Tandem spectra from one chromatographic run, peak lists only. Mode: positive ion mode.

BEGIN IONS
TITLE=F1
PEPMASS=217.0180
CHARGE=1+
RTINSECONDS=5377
147.1239 97
155.0999 113
156.2020 145
157.0643 999
157.9694 507
171.1487 100
173.0065 256
176.0178 253
199.0301 717
200.1375 118
END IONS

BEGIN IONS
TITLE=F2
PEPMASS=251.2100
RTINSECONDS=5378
117.0514 84
124.0901 178
154.0900 999
179.1972 139
191.1280 171
193.0979 95
194.1066 285
209.1043 88
233.1075 481
234.1874 226
END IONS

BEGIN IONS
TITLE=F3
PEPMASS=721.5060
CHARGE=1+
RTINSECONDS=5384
106.8849 87
109.1010 89
184.0730 999
185.0773 71
259.9118 59
437.2118 59
551.6113 68
561.2487 58
581.6771 67
678.2386 57
END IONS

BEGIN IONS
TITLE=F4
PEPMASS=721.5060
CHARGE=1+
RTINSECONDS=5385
184.1356 171
595.4103 303
636.6730 234
660.9432 285
663.6130 238
686.0858 295
702.5902 267
703.6383 999
704.6034 295
705.5203 173
END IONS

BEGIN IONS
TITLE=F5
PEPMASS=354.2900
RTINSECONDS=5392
103.0316 999
118.0605 500
175.0127 698
336.2660 132
337.2254 376
END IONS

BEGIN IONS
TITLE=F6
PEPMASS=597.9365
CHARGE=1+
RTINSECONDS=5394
513.2322 910
537.8110 670
538.8093 283
540.3865 386
553.8115 206
554.5045 196
562.5737 281
579.6736 999
580.5771 992
581.5872 919
END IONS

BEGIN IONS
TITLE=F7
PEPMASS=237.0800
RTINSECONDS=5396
116.9681 368
134.9786 41
195.0360 999
237.0830 128
END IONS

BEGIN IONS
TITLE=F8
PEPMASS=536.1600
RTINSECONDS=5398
149.0448 385
167.0553 119
281.0511 646
299.0616 981
320.9191 157
344.9763 117
359.0283 147
415.0363 544
417.8568 421
476.8698 999
END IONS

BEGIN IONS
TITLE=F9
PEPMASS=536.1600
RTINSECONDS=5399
281.0602 189
476.0662 45
477.0109 46
503.1451 339
519.1271 999
END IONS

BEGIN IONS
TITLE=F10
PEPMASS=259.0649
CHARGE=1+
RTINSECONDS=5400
162.1751 901
185.0601 382
199.1940 529
200.2054 150
202.1268 539
217.1970 458
229.1844 287
231.1272 111
241.1916 999
242.2086 323
END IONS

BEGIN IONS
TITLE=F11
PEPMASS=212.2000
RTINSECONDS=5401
126.0769 410
139.0710 387
140.1712 711
152.1422 698
153.0935 753
154.0909 999
155.1107 784
170.1810 309
194.1492 698
195.1421 503
END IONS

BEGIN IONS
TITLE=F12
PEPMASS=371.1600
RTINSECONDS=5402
116.9680 42
195.0358 354
268.9496 26
310.9962 27
329.0070 41
352.3917 15
353.0443 16
371.1626 999
END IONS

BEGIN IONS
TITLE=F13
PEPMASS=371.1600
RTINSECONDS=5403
129.0624 329
147.0761 215
195.1006 200
241.2850 224
259.1737 999
311.2484 276
329.0439 456
353.3701 792
354.2777 338
355.1660 476
END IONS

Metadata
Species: Homo sapiens
Instrument: LTQ Orbitrap Velos
Study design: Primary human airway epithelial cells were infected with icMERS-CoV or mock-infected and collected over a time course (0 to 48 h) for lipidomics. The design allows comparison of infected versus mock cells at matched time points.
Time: 36 h
Extract: MPLEx chloroform/methanol, organic phase
Treatment: mock infection
Material: primary human airway epithelial cells
Method: lipidomics, positive mode, LTQ Orbitrap Velos, HSS T3 column
Study: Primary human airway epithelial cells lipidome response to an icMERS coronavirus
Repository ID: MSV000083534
